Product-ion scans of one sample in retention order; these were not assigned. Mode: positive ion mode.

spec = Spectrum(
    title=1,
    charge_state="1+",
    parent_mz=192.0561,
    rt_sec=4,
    m_z=[192.0560,179.0356,177.0201,171.0382,170.9733,170.0436,169.0399,167.0242,153.0275,152.0326,151.9498,151.0294,149.9978,149.0137,134.9982,128.0197,123.9646,107.9601,105.9632,87.0918,87.0443,70.0654],
    abundance=[3,10,2,9,2,2,56,10,15,5,3,100,1,13,2,4,2,7,2,5,2,1]
)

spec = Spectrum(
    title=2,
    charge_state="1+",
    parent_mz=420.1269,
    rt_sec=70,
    m_z=[420.1264,409.7858,396.7265,381.8929,296.7744,197.0461,160.0298,132.1022,94.9609,91.8905,86.0964,86.0599,84.0809,74.0603,72.0810,70.0655,65.9704,60.9961,56.0163,53.8983,52.0472],
    abundance=[100,6,7,7,6,7,7,8,7,9,9,6,6,9,14,18,6,5,5,5,5]
)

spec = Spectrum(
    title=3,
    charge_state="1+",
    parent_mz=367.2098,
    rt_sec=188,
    m_z=[367.2093,349.1998,331.1912,322.3457,321.0785,175.0758,172.1444,163.0345,137.0599,107.0853,103.0101,97.0649,95.0856,91.8927,91.8901,90.9768,86.0964,84.0809,71.0925,67.0546,62.9453,60.0568],
    abundance=[100,7,4,3,3,4,3,3,5,3,3,5,4,4,5,4,4,3,3,4,3,2]
)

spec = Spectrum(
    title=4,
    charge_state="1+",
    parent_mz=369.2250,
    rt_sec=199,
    m_z=[369.2253,325.0712,302.0760,202.0778,174.1448,163.0394,152.9150,124.0761,120.0811,71.1014],
    abundance=[100,9,4,4,5,4,4,8,4,4]
)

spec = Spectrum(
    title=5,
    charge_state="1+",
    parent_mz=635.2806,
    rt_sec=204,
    m_z=[635.2824,513.2158,512.2148,468.2242,463.7720,412.3621,390.7363,389.1444,388.1338,387.1293,347.1344,345.1551,344.1438,343.1396,335.1348,329.1237,299.8176,224.0659,212.0663,152.0158,91.8910,86.0968],
    abundance=[6,5,13,8,4,3,4,11,20,100,5,19,17,88,4,5,3,39,11,3,10,5]
)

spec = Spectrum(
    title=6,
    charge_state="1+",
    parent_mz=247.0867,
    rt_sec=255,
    m_z=[247.0867,224.9275,219.0921,130.0289,125.0905,124.0872,91.8913,64.9777],
    abundance=[100,1,1,1,1,12,1,1]
)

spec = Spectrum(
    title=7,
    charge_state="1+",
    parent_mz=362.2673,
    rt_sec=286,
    m_z=[362.2668,344.2572,323.9548,287.7617,245.1187,240.1940,158.9645,151.0969,126.1240,97.0650,90.9767],
    abundance=[100,4,4,3,4,4,5,5,3,3,7]
)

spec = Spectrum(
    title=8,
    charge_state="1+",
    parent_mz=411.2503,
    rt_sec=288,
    m_z=[411.2504,253.0756,195.1239,193.9143,155.0706,130.0866,129.1022,121.1016,95.0857,90.9767,89.0598,84.0808,69.0703],
    abundance=[100,2,2,2,4,2,3,2,2,4,3,2,2]
)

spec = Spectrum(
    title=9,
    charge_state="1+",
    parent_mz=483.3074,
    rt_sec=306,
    m_z=[483.3087,438.2679,437.2632,361.1085,334.2445,333.2405,257.7938,256.1451,208.2629,106.1381,96.9056,90.9767,84.0809,61.9727],
    abundance=[100,13,45,6,15,38,6,6,6,6,5,9,8,5]
)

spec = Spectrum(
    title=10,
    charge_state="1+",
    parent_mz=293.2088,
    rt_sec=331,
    m_z=[293.2089,277.2161,277.1796,222.1208,221.1174,204.1102,203.1072,179.1069,175.1121,165.0549,161.0962,158.9642,135.1170,121.1014,111.0806,107.0857,95.0856,93.0698,90.9767,81.0701,69.0338,57.0704],
    abundance=[100,3,2,4,53,2,24,2,5,9,16,2,1,1,2,2,2,1,8,1,2,13]
)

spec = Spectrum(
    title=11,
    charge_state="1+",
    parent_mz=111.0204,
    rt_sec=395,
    m_z=[98.0073,97.0097,96.0093,91.8914,90.9477,89.0021,88.0044,87.0042,84.9460,83.0605,79.9969,78.9991,77.9990,72.9373,70.0655,69.0451,68.0499,67.0547,58.0656],
    abundance=[13,32,3,2,1,39,100,58,1,2,2,4,19,1,4,1,1,1,4]
)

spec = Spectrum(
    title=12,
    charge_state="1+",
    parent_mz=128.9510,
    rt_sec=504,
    m_z=[113.9639,112.9669,111.9685,110.0202,98.0136,96.0094,89.0083,88.9526,87.0041,86.0065,85.0069,84.0809,77.9989,77.0013,68.9937],
    abundance=[56,6,4,1,2,4,1,2,100,7,1,2,34,2,1]
)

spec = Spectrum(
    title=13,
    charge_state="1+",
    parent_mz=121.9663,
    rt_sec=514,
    m_z=[121.9664,105.0701,103.9557,100.0244,88.0233,82.0140,80.0345,79.0181,70.0129,62.9295,61.0077,56.9653],
    abundance=[15,2,4,3,23,1,1,100,45,11,4,25]
)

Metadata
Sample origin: Homo sapiens
MS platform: Q Exactive
Study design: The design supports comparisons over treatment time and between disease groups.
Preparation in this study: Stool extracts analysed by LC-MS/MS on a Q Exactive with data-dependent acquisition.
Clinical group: inflammatory bowel disease
Material: feces
Time: week 2
Title: Untargeted Metabolomics Samples UCSD
MassIVE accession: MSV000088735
